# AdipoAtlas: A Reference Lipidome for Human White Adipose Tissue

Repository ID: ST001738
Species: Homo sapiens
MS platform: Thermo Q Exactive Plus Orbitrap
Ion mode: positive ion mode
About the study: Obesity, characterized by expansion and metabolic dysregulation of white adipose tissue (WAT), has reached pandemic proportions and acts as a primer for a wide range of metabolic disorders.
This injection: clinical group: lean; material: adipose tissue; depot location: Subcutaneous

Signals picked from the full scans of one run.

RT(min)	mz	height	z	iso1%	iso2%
4.82	157.975	2.2e7	-	-	-
4.89	157.975	2.1e7	-	-	-
4.89	176.023	2.7e6	-	-	-
4.95	198.186	6.1e6	-	-	-
4.95	170.191	5.8e6	1	13	-
5.02	214.090	7.0e7	1	0	-
5.02	158.027	3.8e6	-	-	-
5.06	719.467	3.5e6	-	-	-
5.12	198.186	6.3e6	-	-	-
5.21	423.275	5.0e6	1	11	-
5.23	158.027	3.6e6	-	-	-
5.24	176.023	2.8e6	-	-	-
5.29	157.975	1.6e7	-	-	-
5.29	465.286	6.1e6	2	44	-
5.30	741.480	2.8e6	2	76	-
5.37	215.093	7.5e6	-	-	-
5.48	199.039	7.0e6	-	-	-
5.57	231.116	3.0e6	-	-	-
5.58	157.975	1.4e7	-	-	-
5.61	157.975	1.4e7	-	-	-
5.61	158.013	1.1e7	-	-	-
5.68	199.039	5.5e6	-	-	-
5.71	158.013	1.1e7	-	-	-
5.71	502.293	2.8e6	1	28	4
5.74	200.997	9.8e6	-	-	-
5.76	158.027	3.5e6	-	-	-
5.77	265.204	4.1e7	2	36	-
5.77	529.401	9.1e6	1	35	7
5.77	198.185	6.1e6	-	-	-
5.80	343.296	5.1e6	1	19	2
5.80	487.353	3.8e6	1	25	5
5.80	263.044	4.4e6	1	7	-
5.80	182.103	4.1e6	1	7	-
5.81	187.058	7.5e6	1	8	-
5.81	165.076	6.0e6	1	6	-
5.82	158.027	3.4e6	-	-	-
5.82	244.700	3.2e6	-	-	-
5.86	244.199	2.1e7	2	31	-
5.86	487.390	6.8e6	1	32	6
5.88	158.027	3.5e6	-	-	-
5.90	214.090	6.9e7	-	-	-
5.90	216.086	3.2e6	1	12	-
5.93	181.029	9.6e6	-	-	-
5.93	199.039	5.3e6	-	-	-
5.96	180.979	6.8e6	1	5	-
5.97	262.982	9.2e6	1	6	-
5.97	280.954	2.9e6	-	-	-
5.99	344.985	7.7e6	-	-	-
5.99	284.973	3.1e6	-	-	-
6.00	625.985	6.2e6	-	-	-
6.00	543.983	6.2e6	1	7	-
6.00	426.988	4.5e6	-	-	-
6.02	186.996	5.8e8	1	4	-
6.02	254.983	6.3e6	-	-	-
6.02	707.988	5.9e6	-	-	-
6.02	789.991	3.2e6	-	-	-
6.03	638.013	7.7e6	1	16	-
6.03	666.987	5.3e6	-	-	-
6.03	418.989	3.2e6	-	-	-
6.03	871.995	3.0e6	1	27	-
6.04	1007.026	3.4e7	1	31	-
6.04	237.075	3.1e6	-	-	-
6.04	336.986	2.7e6	-	-	-
6.05	268.999	1.4e9	1	6	1
6.05	433.005	5.0e8	-	-	-
6.05	351.002	4.9e8	1	9	1
6.05	515.008	3.9e8	1	13	3
6.05	597.011	2.2e8	1	16	5
6.05	679.014	1.6e8	1	17	4
6.05	761.017	1.2e8	1	20	5
6.05	843.020	8.8e7	1	23	5
6.05	925.023	5.3e7	1	24	6
6.05	720.016	1.8e7	-	-	-
6.05	1089.030	1.8e7	1	28	7
6.05	435.009	1.0e7	-	-	-
6.05	966.025	9.3e6	1	28	-
6.05	843.522	8.1e6	-	-	-
6.05	1048.028	7.8e6	-	-	-
6.05	761.519	7.2e6	-	-	-
6.05	884.523	6.3e6	1	18	-
6.05	189.000	6.2e6	-	-	-
6.05	720.517	6.0e6	1	14	-
6.05	679.516	5.3e6	1	13	-
6.05	1007.528	4.7e6	-	-	-
6.05	966.527	4.5e6	1	24	-
6.05	1130.032	4.4e6	-	-	-
6.05	1048.530	3.6e6	-	-	-
6.05	585.485	3.5e6	2	41	-
6.05	500.992	3.2e6	-	-	-
6.05	636.976	2.8e6	-	-	-
6.05	885.025	2.8e6	-	-	-
6.06	802.019	1.7e7	2	53	-
6.06	1171.033	8.2e6	1	32	-
6.06	925.525	6.0e6	1	16	-
6.06	638.515	3.1e6	2	39	-
6.06	236.072	2.7e7	-	-	-
6.06	214.090	2.4e7	-	-	-
6.06	830.993	2.7e6	1	32	-
6.07	434.008	5.6e7	-	-	-
6.07	884.022	1.4e7	-	-	-
